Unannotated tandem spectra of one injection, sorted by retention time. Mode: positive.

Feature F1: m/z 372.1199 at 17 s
-----
127.0383	11
132.0350	8
138.0346	11
141.0396	5
143.0187	11
144.0338	9
145.0484	10
147.0398	21
153.0390	21
155.0190	10
156.0454	13
161.0300	17
162.0458	24
167.0192	5
173.0303	19
174.0441	19
183.0508	65
184.0511	10
185.0305	16
192.0560	100
193.0557	14
201.0605	7
203.0401	22
221.0520	14
239.0612	9
245.0503	8
263.0614	17
282.0874	6
-----

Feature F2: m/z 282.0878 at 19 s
-----
97.0299	17
119.0197	15
127.0382	32
132.0329	17
138.0349	22
141.0388	15
143.0188	94
144.0308	19
145.0350	16
147.0400	31
153.0398	28
155.0192	59
156.0446	15
161.0299	91
162.0448	31
163.0298	19
167.0193	24
173.0299	100
174.0348	16
175.0321	14
183.0508	32
185.0300	57
192.0561	38
203.0402	61
221.0509	43
239.0626	30
245.0514	18
263.0602	27
-----

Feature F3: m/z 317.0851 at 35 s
-----
98.9742	9
105.0326	8
138.0843	5
146.9982	4
149.0594	12
154.0560	7
177.0026	4
231.0845	11
237.0288	4
265.0625	7
271.0418	8
273.0919	10
283.0707	10
284.0732	5
317.0867	100
-----

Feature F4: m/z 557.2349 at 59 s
-----
146.0605	9
188.0709	100
189.0746	13
205.0973	22
-----

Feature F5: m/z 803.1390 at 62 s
-----
165.0914	100
166.0943	11
182.1182	32
183.1220	4
622.0292	87
623.0336	14
-----

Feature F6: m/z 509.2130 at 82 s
-----
127.0399	16
145.0494	13
160.0759	20
174.0561	5
174.0925	100
175.0946	15
186.0922	35
187.0619	4
197.0801	10
203.1177	32
204.1202	4
216.1042	6
240.1052	7
249.0673	6
337.1059	7
345.1080	5
418.1862	4
480.1859	53
481.1922	15
507.1566	5
509.2138	30
-----

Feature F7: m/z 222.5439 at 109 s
-----
110.0592	22
116.0493	5
120.0450	7
144.0442	57
162.0580	5
172.0399	100
190.0513	11
-----

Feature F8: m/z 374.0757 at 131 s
-----
135.0448	14
145.0292	16
146.0603	7
163.0392	100
164.0402	6
193.0470	5
214.0478	28
215.0549	5
231.0193	4
273.0294	4
-----

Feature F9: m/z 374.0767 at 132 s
-----
135.0441	13
145.0288	7
146.0601	11
163.0396	100
164.0441	9
214.0475	35
215.0549	5
237.0236	5
273.0263	10
-----

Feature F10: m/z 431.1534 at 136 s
-----
103.0371	4
127.0381	4
269.0981	4
287.1066	5
329.1187	7
369.1523	32
370.1551	13
371.1339	15
372.1354	7
413.1461	4
431.1523	100
-----

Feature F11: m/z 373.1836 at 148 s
-----
203.0548	12
373.1834	100
-----

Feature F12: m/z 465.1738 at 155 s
-----
202.1056	5
220.1171	8
303.1223	20
465.1729	100
-----

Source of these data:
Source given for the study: food metagenome
Mass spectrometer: maXis
This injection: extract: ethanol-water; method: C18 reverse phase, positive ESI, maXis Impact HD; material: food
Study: GFOP - Food - Plate1-26;28
Tags: Food, Global FoodOmics, GFOP, Beverage
Accession: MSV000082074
